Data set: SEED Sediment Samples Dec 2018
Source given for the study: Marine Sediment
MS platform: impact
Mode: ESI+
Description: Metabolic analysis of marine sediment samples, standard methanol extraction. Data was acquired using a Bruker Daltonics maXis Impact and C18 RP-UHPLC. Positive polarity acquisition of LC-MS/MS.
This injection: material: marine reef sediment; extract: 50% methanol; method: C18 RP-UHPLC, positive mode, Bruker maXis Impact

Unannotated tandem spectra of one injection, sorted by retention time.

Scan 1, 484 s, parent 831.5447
90.976/7
200.950/6
216.930/7
226.951/16
294.944/5
352.903/8
362.929/7
420.881/4
831.543/100

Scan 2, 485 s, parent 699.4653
128.953/1
158.962/1
226.952/2
670.420/1
699.466/100

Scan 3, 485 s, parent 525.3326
128.950/4
283.267/8
523.362/28
525.330/100

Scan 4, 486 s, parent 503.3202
284.266/3
501.379/9
503.319/100

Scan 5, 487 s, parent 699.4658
90.978/5
128.951/6
158.964/8
200.954/4
222.881/4
226.952/13
310.924/4
696.453/4
699.467/100

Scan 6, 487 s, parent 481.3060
158.964/7
216.922/10
481.305/100

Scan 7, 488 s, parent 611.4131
64.977/2
158.960/2
200.952/17
201.955/2
216.924/2
226.950/3
582.364/3
611.413/100

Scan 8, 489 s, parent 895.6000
158.965/3
200.950/3
216.925/2
226.948/7
294.934/1
352.912/2
895.597/100

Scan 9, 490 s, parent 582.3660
121.100/2
200.952/3
309.281/3
582.367/100

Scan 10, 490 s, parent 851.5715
158.963/3
200.954/2
226.948/3
336.926/1
378.912/3
851.570/100

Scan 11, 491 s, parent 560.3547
309.281/2
560.354/100

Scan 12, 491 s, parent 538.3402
64.976/1
158.962/1
200.951/7
216.922/1
282.272/2
309.277/2
538.340/100

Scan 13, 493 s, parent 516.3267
309.279/3
513.515/1
516.327/100

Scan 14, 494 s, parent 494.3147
128.954/2
158.962/3
226.948/2
309.277/2
310.285/3
494.314/100

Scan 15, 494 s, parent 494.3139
158.964/6
309.278/4
494.314/100

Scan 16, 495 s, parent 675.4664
140.070/1
158.969/1
200.952/9
216.922/2
226.951/1
336.923/2
675.466/100

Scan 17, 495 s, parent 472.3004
64.978/21
200.950/46
472.299/100

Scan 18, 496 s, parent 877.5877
200.952/1
226.952/1
309.279/1
877.588/100

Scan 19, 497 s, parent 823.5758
158.965/2
200.957/1
226.952/4
309.282/4
412.856/1
823.574/100

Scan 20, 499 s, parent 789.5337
378.914/1
789.535/100

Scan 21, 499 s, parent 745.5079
200.952/2
226.952/1
336.928/1
745.509/100

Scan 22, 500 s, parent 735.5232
200.953/1
216.924/1
226.951/1
309.279/1
401.298/1
402.306/1
735.524/100

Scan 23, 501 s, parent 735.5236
158.963/4
200.952/7
216.920/2
226.951/2
326.899/2
394.882/2
732.477/2
735.524/100

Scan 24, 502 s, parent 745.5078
90.975/4
158.964/4
200.951/17
216.921/4
218.917/4
226.948/6
336.927/12
404.912/5
743.474/6
745.508/100

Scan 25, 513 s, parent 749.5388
158.963/2
200.951/5
216.924/8
218.919/3
226.949/8
389.215/2
749.541/100

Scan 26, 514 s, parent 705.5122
158.967/2
200.950/2
226.949/11
294.946/2
310.921/2
705.513/100

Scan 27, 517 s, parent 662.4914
200.952/89
226.952/30
378.918/25
388.852/27
659.433/26
662.495/100

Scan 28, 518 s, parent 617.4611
125.991/4
158.962/8
216.923/6
218.921/3
226.951/3
250.915/3
269.934/4
289.943/7
291.934/4
311.948/5
331.955/13
349.962/3
351.958/6
352.946/6
353.955/4
373.961/4
391.972/5
393.971/17
413.973/9
415.969/6
416.961/5
455.988/19
457.986/7
475.995/23
477.988/19
540.006/58
541.000/5
558.015/12
583.378/6
583.879/5
602.027/4
617.458/100

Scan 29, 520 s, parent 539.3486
128.946/6
200.952/68
201.953/5
216.925/4
256.262/6
283.259/6
284.297/4
311.294/6
539.347/100

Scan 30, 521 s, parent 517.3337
128.953/7
184.886/8
517.336/100

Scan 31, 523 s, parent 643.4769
90.978/3
200.950/5
640.913/3
641.355/3
643.474/100

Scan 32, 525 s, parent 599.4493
200.951/31
216.923/4
312.325/3
326.903/6
336.926/4
596.590/3
596.625/5
599.449/100

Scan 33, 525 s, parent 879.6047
158.962/7
200.952/9
226.953/7
336.928/4
404.916/2
879.602/100

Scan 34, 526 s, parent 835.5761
90.977/1
158.965/3
200.950/2
226.951/12
294.951/1
362.927/2
368.886/1
430.911/3
833.566/4
835.577/100

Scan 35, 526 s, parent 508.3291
184.887/10
283.261/9
508.325/100

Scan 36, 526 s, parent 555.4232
90.976/8
158.964/17
184.887/8
216.921/14
218.921/6
226.953/12
553.268/7
553.386/8
555.425/100

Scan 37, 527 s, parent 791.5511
158.965/2
200.952/3
226.948/3
386.862/1
789.467/1
789.533/7
791.551/100

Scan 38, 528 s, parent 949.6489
158.964/4
200.950/14
216.921/5
226.952/11
336.928/9
404.913/6
420.894/4
472.898/7
949.643/100

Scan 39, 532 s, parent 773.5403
158.962/2
200.952/5
226.950/13
310.932/1
368.884/1
708.476/1
773.539/100

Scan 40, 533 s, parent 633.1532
158.962/2
200.951/2
226.876/1
226.950/4
283.052/1
283.261/1
329.237/1
330.242/1
355.066/1
356.079/1
357.064/1
489.573/1
631.472/1
633.151/100
